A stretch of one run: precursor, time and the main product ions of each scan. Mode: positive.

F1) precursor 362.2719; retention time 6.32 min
strong (>30%): 255.1910 163.0732 129.0514 105.0329
medium (5-30%): 343.2308 319.2196 273.2006 164.0798 139.0067 111.0414
weak (<5%): 360.2136 354.2014 327.2458 323.1175 301.1396 256.2072 243.1187 237.1817 201.1111 190.1009 163.1280 147.0642 133.0844 127.1463 121.0244 119.0834 112.0440 106.0356

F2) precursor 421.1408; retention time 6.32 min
strong (>30%): 341.2636
medium (5-30%): 419.2984 419.2658 418.1796 407.3298 401.2093 343.2655 342.2672 339.2665 338.0935 320.2968 305.2037 296.1611 273.1580 241.0739 238.0183 198.9292 167.0312 159.0854 141.1101 127.1072
weak (<5%): 398.0427 319.3698 171.1322

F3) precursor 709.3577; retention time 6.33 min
strong (>30%): 366.1367 365.1338
medium (5-30%): 368.2436 367.2396 367.1403 337.0984 319.2765
weak (<5%): 703.4739 677.2875 642.4797 555.0277 457.2404 443.2018 441.2114 437.1804 396.2558 369.1738 368.1526 265.1830 244.1086 243.1652 233.0722 206.1040 187.1166 153.0871 141.0700 123.0405 97.0669

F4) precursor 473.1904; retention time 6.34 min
strong (>30%): 471.3351 471.2740 471.2266 439.3510 426.8681 422.2962 391.2007 390.2014 378.2057 349.1534 338.1229 329.1929 319.2816 252.1761 235.1591 233.1573 221.1429 177.0899 163.0037 149.0585 139.9883 135.1197 121.0660 111.1159 105.0348

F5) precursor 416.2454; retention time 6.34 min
strong (>30%): 319.2835
medium (5-30%): 413.2788 397.3015 383.2488 346.1840 341.2782 337.3101 336.3047 322.3177 321.2759 320.2830 227.1192 219.0778 201.0689 199.1660 172.1159 169.1889 163.0697 151.0937 145.0148 133.0834 117.0657 112.0504 105.0316

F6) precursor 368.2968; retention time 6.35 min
strong (>30%): 366.1360 106.0846
medium (5-30%): 365.1351 354.1230 351.2990 350.2987 319.0351 308.2635 307.2616 287.2682 283.2354 275.1926 244.0963 227.1249 188.0752 166.0281 107.0892 91.0555
weak (<5%): 349.2351 345.2081 328.1990 327.3593 317.2124 268.1408 247.1952 157.1106 153.0675 142.0802

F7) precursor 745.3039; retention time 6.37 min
strong (>30%): 743.3983 742.3867 741.3846 725.4424 624.3072 602.3232 591.7621 578.2966 558.3254 538.9674 500.7863 470.3204 402.2214 401.2157 399.1606 390.2926 337.1013 275.0727 227.1281 201.1131 178.0909 177.1152 177.0870 137.1028 123.0450 111.0397 107.0811 105.0346

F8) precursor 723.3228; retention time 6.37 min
strong (>30%): 577.2968 401.2140 377.1918 201.1095 178.0942 177.0892 105.0312
medium (5-30%): 705.4668 705.3420 602.3171 601.3111 595.3069 579.3049 578.2983 530.2690 529.2632 402.2173 380.1556 379.2045 379.1480 378.2007 365.1333 273.1644 202.1116 129.0518 111.0411 106.0385 101.0569

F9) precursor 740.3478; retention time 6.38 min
strong (>30%): 577.2972 401.2138 377.1917 201.1108 177.0880
medium (5-30%): 738.6266 725.3469 724.3588 723.3506 705.3555 601.3206 595.3142 578.2980 530.2675 529.2666 523.2487 506.2608 402.2131 395.2014 381.1534 273.1693 178.0950 129.0529 123.0450 111.0427 106.0374 105.0326 101.0566

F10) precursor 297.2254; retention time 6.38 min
strong (>30%): 279.2305 251.2320 183.1362
medium (5-30%): 279.1977 279.0582 261.1032 258.2487 253.2427 252.2323 245.1067 209.1493 208.9595 197.0046 192.1101 187.1084 184.1356 177.0872 175.1485 169.1567 167.1314 158.9576 151.1451 141.1260 135.1182 111.0781 109.0980 105.0295 95.0831

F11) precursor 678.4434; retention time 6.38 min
strong (>30%): 366.1368 365.1324 337.1024
medium (5-30%): 661.4497 379.1495 367.1356 339.1032 338.1025
weak (<5%): 663.4661 662.4460 662.2019 613.3273 442.2811 401.1705 353.4012 349.1764 233.0813 228.1359 221.1365 201.1647 194.0716 191.1358 184.0723 133.1004 133.0833 131.0851 121.1031 107.0502

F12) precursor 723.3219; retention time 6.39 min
strong (>30%): 705.4783 705.3354 578.3042 577.3015 402.2210 401.2126 379.1489 378.2022 377.1921 365.1329 335.2582 201.1095 177.0891 105.0321
medium (5-30%): 706.4849 706.3503 661.4467 579.2940 529.2585 395.2094 380.2149 380.1524 366.1383 247.2023 178.0914 137.0935 121.0616 101.0600

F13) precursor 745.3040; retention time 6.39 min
strong (>30%): 743.4581 743.4208 743.4109 731.4633 680.2869 623.2344 602.3038 599.2874 577.3036 530.2655 506.2874 474.3044 461.2455 447.2877 402.1966 401.2144 379.1496 369.1510 365.1360 341.2080 196.1015 177.0910 160.9869 159.0754 158.1065 149.0212 133.0844 105.0287

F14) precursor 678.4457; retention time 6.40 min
strong (>30%): 366.1383 365.1338 337.1020
medium (5-30%): 661.4495 367.2431 367.1411 338.1062 335.1862
weak (<5%): 662.4545 646.7604 542.3700 455.2179 441.2503 413.2949 381.1071 369.2580 366.0481 339.1128 335.2604 247.2010 194.1049 177.1073 164.0741 151.1035 149.0867 147.0859 133.0849 119.0791

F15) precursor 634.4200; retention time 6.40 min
strong (>30%): 618.4325 617.4194 338.1068 337.1044
medium (5-30%): 630.3972 604.3549 599.3458 573.3931 529.3685 481.2096 439.0301 361.2861 350.1980 297.1611 248.1416 220.1296 215.0269 213.0403 177.1629 177.1100 149.1315 148.0858 137.1331 133.0863 117.0743 109.0653 107.0441 101.0560

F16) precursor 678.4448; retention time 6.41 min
strong (>30%): 365.1323 337.1039
medium (5-30%): 662.4529 661.4503 367.2440 366.1361 339.1049 338.1042 291.2296 221.1366
weak (<5%): 664.4500 663.4607 617.4335 423.3141 368.2476 367.1396 356.8895 335.2590 317.2442 309.1855 255.1605 247.2015 175.0953 134.0863 133.0843 119.0820 119.0466 118.0777

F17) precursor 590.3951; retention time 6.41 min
strong (>30%): 574.3985 573.3997
medium (5-30%): 575.3987 529.3594 512.3806 447.2530 427.2049 395.0655 379.2743 363.2993 342.2518 337.1024 335.2577 317.2513 291.2322 247.2026 229.0679 221.1299 209.1192 183.2047 177.1073 165.0892 160.1304 151.0986 147.0792 133.0864 119.0488 118.0731

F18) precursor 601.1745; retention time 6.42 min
strong (>30%): 599.1608 598.3726 594.9246 593.9261 583.4211 552.3706 520.2004 502.8129 483.5326 479.0096 466.2291 445.3430 443.2309 439.3676 433.7389 381.0916 365.1387 337.1012 301.1433 299.8748 291.0733 245.1317 233.0328 188.0997 163.0721 141.1160 131.0669 105.0342

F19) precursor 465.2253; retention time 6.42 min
strong (>30%): 385.2907 177.0892
medium (5-30%): 463.2997 386.2922 349.1576 345.2215 105.0295
weak (<5%): 443.2335 441.1989 387.2987 384.2496 365.3207 363.3524 354.9811 340.2025 299.1523 277.0029 275.1893 245.1534 221.1159 209.1522 178.0923 171.1339 155.0653 145.1208 141.0842 124.0793 80.8682

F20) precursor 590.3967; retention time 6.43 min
strong (>30%): 574.3974 573.3947
medium (5-30%): 575.4006 571.0056 530.3523 529.3775 523.3156 502.8038 486.3608 481.2966 447.2535 423.3057 359.2058 335.2533 291.2284 265.1716 248.2073 247.2060 215.0268 177.1056 147.0762 133.0848 121.0624 112.0861 111.0424 109.0652 105.0697 93.0718

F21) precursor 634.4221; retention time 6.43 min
strong (>30%): 617.4196 337.1007 107.0502
medium (5-30%): 618.4341 568.3766 492.2912 491.2914 448.2467 407.0496 365.1256 338.1013 335.2608 292.2335 291.2307 247.2070 227.1221 177.1136 177.0870 157.0806 150.0681 147.0810 135.0965 135.0803 133.0845 131.0668 95.0831 92.0561 91.0573

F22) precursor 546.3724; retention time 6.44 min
strong (>30%): 529.3722
medium (5-30%): 530.4485 530.3738 527.3317 487.2162 415.0792 403.2268 337.0999 335.2519 323.1854 313.2094 292.2456 291.2262 283.2553 235.1329 234.1540 222.1429 221.1371 210.1137 189.0990 177.1087 177.0411 169.0946 165.0892 135.1150 135.0803 133.0842 121.0618

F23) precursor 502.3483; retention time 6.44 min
strong (>30%): 485.3460 359.2023
medium (5-30%): 499.3414 496.8300 487.3433 486.3513 472.3059 453.9473 429.2125 423.7640 418.0251 415.2169 360.2067 291.2269 267.1519 248.2073 243.1465 227.8387 223.8589 211.1292 194.1020 177.1113 165.0928 158.9726 149.0940 121.0683 119.0791 103.0535

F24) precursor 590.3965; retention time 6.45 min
strong (>30%): 574.4034 573.3976 447.2559 133.0843
medium (5-30%): 586.8439 582.0950 575.3934 411.0505 399.0706 375.1917 371.2356 343.1534 341.2483 333.1783 309.1936 302.1064 299.1074 291.2324 289.2494 255.1588 235.1254 191.1385 177.1106 163.1102 135.0965 119.0812 117.0607 115.0523

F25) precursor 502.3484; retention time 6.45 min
strong (>30%): 485.3437 359.2026
medium (5-30%): 491.3368 487.3464 486.3481 379.2888 360.2073 337.0888 335.2491 324.0903 322.1033 306.9950 292.2332 291.2316 273.2171 271.1511 177.1086 165.0850 155.1034 133.0829 129.0670 121.0643 105.0682 103.0514 91.0535
weak (<5%): 163.0848 155.1554 117.0635

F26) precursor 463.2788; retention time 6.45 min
strong (>30%): 461.1941 445.0072 441.2531 439.2465 425.3042 414.8726 405.0064 385.2857 363.3097 362.7196 317.1732 293.2327 283.1683 223.0565 195.1254 195.0865 177.0834 163.0721 160.9843 133.0821 127.0354 111.0368 101.9432
medium (5-30%): 461.2899 364.3069

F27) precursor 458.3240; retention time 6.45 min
strong (>30%): 441.3154 315.1765
medium (5-30%): 450.2230 443.3228 442.3239 439.3410 428.3232 425.3370 363.3112 362.1292 336.2644 333.1544 317.2653 317.1818 316.1781 292.2293 282.2022 271.1479 222.1517 165.0880 149.0575 147.0738 145.1009 142.1180 133.0839 122.0633 121.0622 103.0523

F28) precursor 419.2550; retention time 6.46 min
strong (>30%): 417.1846 163.0731 105.0327
medium (5-30%): 416.2424 402.2184 401.2137 398.1854 338.1117 328.8573 311.7018 309.2006 293.1340 293.0353 286.1133 262.1387 182.1298 173.0665 165.0764 164.0767 133.0834 93.0641

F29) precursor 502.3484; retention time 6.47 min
strong (>30%): 486.3476 485.3434 407.3332 359.2032
medium (5-30%): 487.3515 425.0871 424.3560 408.3339 406.2518 361.2190 360.2067 336.2718 335.2590 292.2274 291.2255 265.1636 248.1854 247.2077 235.1316 191.1001 177.1076 165.0896 160.1052 151.0937 134.0916 133.0849 119.0878 105.0662

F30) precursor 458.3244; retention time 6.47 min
strong (>30%): 441.3175 315.1776
medium (5-30%): 456.2770 455.2730 444.0977 442.3195 419.1397 405.0145 377.2241 316.1796 313.2287 291.2257 273.2250 253.1384 209.1103 135.1127 133.0869 124.9889 121.0640 91.0536
weak (<5%): 440.3516 407.7078 243.1652 195.1227 165.1633 165.0909 141.1149 95.0443

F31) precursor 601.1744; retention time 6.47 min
strong (>30%): 593.9038 530.3616 387.7925 381.0938 365.1324 261.1026 221.1306 210.1252 149.0527 134.0863 105.0316
medium (5-30%): 461.2582 433.2628 397.2657 392.2372 379.2192 373.2419 349.2276 310.1348 271.2719 259.0800 254.1373 251.8099 249.0475 241.1295 177.1100 163.0691 133.0831

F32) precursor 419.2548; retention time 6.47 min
strong (>30%): 417.1902 371.2069 301.2121 164.0760 163.0715 149.0260
medium (5-30%): 401.2164 362.1974 353.1994 339.1728 337.0963 335.1971 301.1362 277.1485 261.1129 243.0257 235.1377 233.0570 217.2101 208.1241 195.1172 178.9935 177.1126 155.0960 126.9839 106.0365 96.0432 93.1217

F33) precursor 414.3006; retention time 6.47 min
strong (>30%): 271.1512
medium (5-30%): 397.2880 378.1939 373.0422 349.0567 275.1200 273.1623 272.1545 262.9635 260.9298 259.9063 259.0385 233.0722 183.0907 179.0015 178.1115 177.1115 173.0979 165.0871 163.0677 160.9970 156.1129 135.0041 123.0736 121.0659 118.0746 114.0990 105.0318

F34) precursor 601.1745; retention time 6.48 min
strong (>30%): 365.1325 261.1089 105.0325
medium (5-30%): 597.4553 594.4170 593.9188 590.8195 565.8295 563.3898 455.4737 381.0805 370.1334 366.1371 359.0901 331.2196 312.9140 301.2156 291.2344 243.1404 233.0778 221.1129 177.1072 175.0898 164.0711 157.0234 150.0636 149.0516 133.0837

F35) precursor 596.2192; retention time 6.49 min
strong (>30%): 341.1010 193.0834 163.0738 149.0584 105.0322
medium (5-30%): 560.8558 516.2944 399.1426 382.8518 369.1250 342.0982 307.1554 276.1499 266.1682 243.1497 239.8100 221.1169 207.0156 201.1112 177.0925 164.0750 157.0209 154.0875 150.0643 147.1124 133.0844 117.0886 106.0351

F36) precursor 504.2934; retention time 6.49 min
strong (>30%): 485.3427 424.3628 407.3340
medium (5-30%): 502.3722 498.8539 425.3576 408.3359 359.2022 317.2442 287.1691 268.2124 265.1610 262.2161 239.1455 221.1323 199.1250 191.9751 188.0997 177.1121 133.0852 121.0660 117.0894 102.0658
weak (<5%): 301.2787 253.8775 205.1376 164.1021 127.0758

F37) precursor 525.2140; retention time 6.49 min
strong (>30%): 509.4044 327.1992 100.9860
medium (5-30%): 510.4095 507.3744 505.3633 494.8114 415.7195 344.2446 331.2160 313.2042 278.0927 271.2651 269.1696 261.1673 260.1661 245.1354 243.1588 226.1464 225.1568 190.1229 189.0401 181.0315 177.1116 146.0942 137.0935 133.0832 105.0336

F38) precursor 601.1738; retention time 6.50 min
strong (>30%): 596.3917 593.9089 584.4337 525.2209 504.6603 429.3245 371.2397 366.1412 365.2954 365.1336 361.9213 338.1119 308.1772 295.1596 291.1259 287.1772 278.1590 275.1432 262.1184 261.1082 233.0748 221.1365 209.1551 177.1141 163.0697 149.0965 149.0566 105.0312

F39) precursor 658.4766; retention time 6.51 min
strong (>30%): 656.9160 644.4973 643.2411 642.4929 641.4811 620.0966 469.3251 365.1311 320.7490 133.0844
medium (5-30%): 656.4875 640.4879 638.0328 626.3852 625.2562 595.3855 451.3250 441.2867 433.2587 398.2431 372.1673 295.1015 275.1629 267.1747 214.1153 177.1154 171.1131 113.1305

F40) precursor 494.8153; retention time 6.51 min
strong (>30%): 492.8679 492.3592 486.8272 486.3275 484.3477 483.8474 395.2200 221.1366
medium (5-30%): 487.3358 485.3487 396.2322 392.7409 384.7402 373.2189 366.2194 353.2144 342.7633 321.7503 318.2968 299.2348 296.1852 291.7300 243.1562 168.1096 144.0730 141.0866 133.0849 124.0793

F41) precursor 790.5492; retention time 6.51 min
strong (>30%): 788.5676 786.9475 779.3418 774.5583 773.5622 746.3522 591.3541 538.3032 449.2367 448.2669 447.2769 419.1805 341.0024 337.1079 276.9103 251.0155 126.0961
medium (5-30%): 775.5914 577.2954

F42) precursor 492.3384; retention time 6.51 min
strong (>30%): 490.3112 484.3525 483.8471
medium (5-30%): 490.8151 489.3498 486.8270 486.3232 484.8889 473.3177 463.1819 427.6818 427.2707 426.1741 406.2520 395.7297 395.2230 392.7495 383.1514 342.7007 323.2249 309.1902 226.0537 199.1256 177.1116 133.0835 127.1498 113.1305 89.0612

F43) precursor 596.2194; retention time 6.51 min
strong (>30%): 341.0984 193.0809 163.0735 149.0570 105.0320
medium (5-30%): 578.6324 565.3615 562.3967 483.2660 428.2576 401.1667 399.1432 380.0638 369.1296 342.1068 330.3771 288.1551 221.1198 200.1256 193.1228 177.1085 177.0908 165.0764 164.0779 150.0573 133.0867 117.0905 102.0638

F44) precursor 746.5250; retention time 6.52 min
strong (>30%): 744.5497 731.5469 730.5369 729.5333 498.2893 484.3729 483.3696 365.1379 338.1009 337.0999 296.1647 133.0828
medium (5-30%): 726.3682 718.8710 715.4529 687.6966 650.7458 608.3744 441.2617 408.2621 401.1997 361.2068 309.1951 309.1238 163.0697 127.1453 117.0915 116.0804

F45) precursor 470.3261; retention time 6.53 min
strong (>30%): 464.3116 462.3366 461.8349
medium (5-30%): 468.3913 468.2941 468.1845 464.8137 463.9438 463.3326 462.8340 454.3543 453.8077 452.3731 451.3618 441.3076 373.7071 373.2134 362.7160 362.2164 322.2070 305.2003 305.0302 261.1034 221.1324 218.1019 127.1431 111.0806 102.0658

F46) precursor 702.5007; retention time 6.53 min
strong (>30%): 686.5070 685.5040 365.1340
medium (5-30%): 700.5030 687.5098 683.5389 636.1309 605.7585 513.3307 503.3006 389.2403 385.1973 343.1562 315.2925 293.2091 285.0786 267.8056 267.2040 248.0258 245.1348 227.1581 221.1377 205.1376 163.0725 135.0966 134.0863 133.0837 113.1263

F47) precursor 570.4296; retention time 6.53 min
strong (>30%): 568.4367 554.4283 553.4278 371.2277 265.1650 243.1591 133.0843
medium (5-30%): 555.4441 552.4123 551.4019 465.3838 445.2843 401.2565 357.2328 331.2151 327.1977 313.2084 284.1797 283.1805 277.0948 261.1737 221.1389 207.0567 190.0421 189.0417 177.1106 166.0844 111.1158

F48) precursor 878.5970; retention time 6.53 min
strong (>30%): 863.6085 862.0157 861.6278 826.9247 820.2245 775.2289 695.3350 603.5439 597.0847 530.8609 480.2681 408.9775 371.2627 365.1372 321.1159 300.0057 272.1339 265.1455 261.9972 232.0596 219.1661 161.1131
medium (5-30%): 876.6306 862.6517 862.5901 569.2532 445.2863 177.1086

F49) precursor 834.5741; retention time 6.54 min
strong (>30%): 832.6028 819.5917 818.5903 817.5897 771.0495 679.7839 655.1198 443.2015 441.9510 437.1740 397.0438 385.0958 349.1458 247.9286 221.1336 133.0854
medium (5-30%): 814.4114 808.0296 439.0342 416.0479 364.1411 337.1048 321.1051 315.2924 310.1908 236.9521 200.1706 183.0810

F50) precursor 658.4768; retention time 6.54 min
strong (>30%): 656.4951 642.4915 641.4811 177.1120
medium (5-30%): 637.8770 615.8608 606.8698 574.2789 572.8885 436.7668 414.0915 398.2491 356.2287 355.2238 345.2399 337.1017 327.2010 315.2896 288.1111 265.1559 232.1262 221.1404 197.1330 183.2074 134.0803 133.0859 125.1357 123.0406

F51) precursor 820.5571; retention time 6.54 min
strong (>30%): 804.5780 803.5649 803.4301 778.5260 765.3792 752.6442 745.8308 740.2974 635.3989 569.2919 551.2357 497.3487 481.9644 476.3170 462.1383 418.2041 371.2013 353.2293 331.2340 316.2640 257.2455 220.9504 210.9069 204.9440 177.1133 175.1007 113.1326 111.1179

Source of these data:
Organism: Homo sapiens
Mass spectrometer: maXis
Material: skin swab
Dataset: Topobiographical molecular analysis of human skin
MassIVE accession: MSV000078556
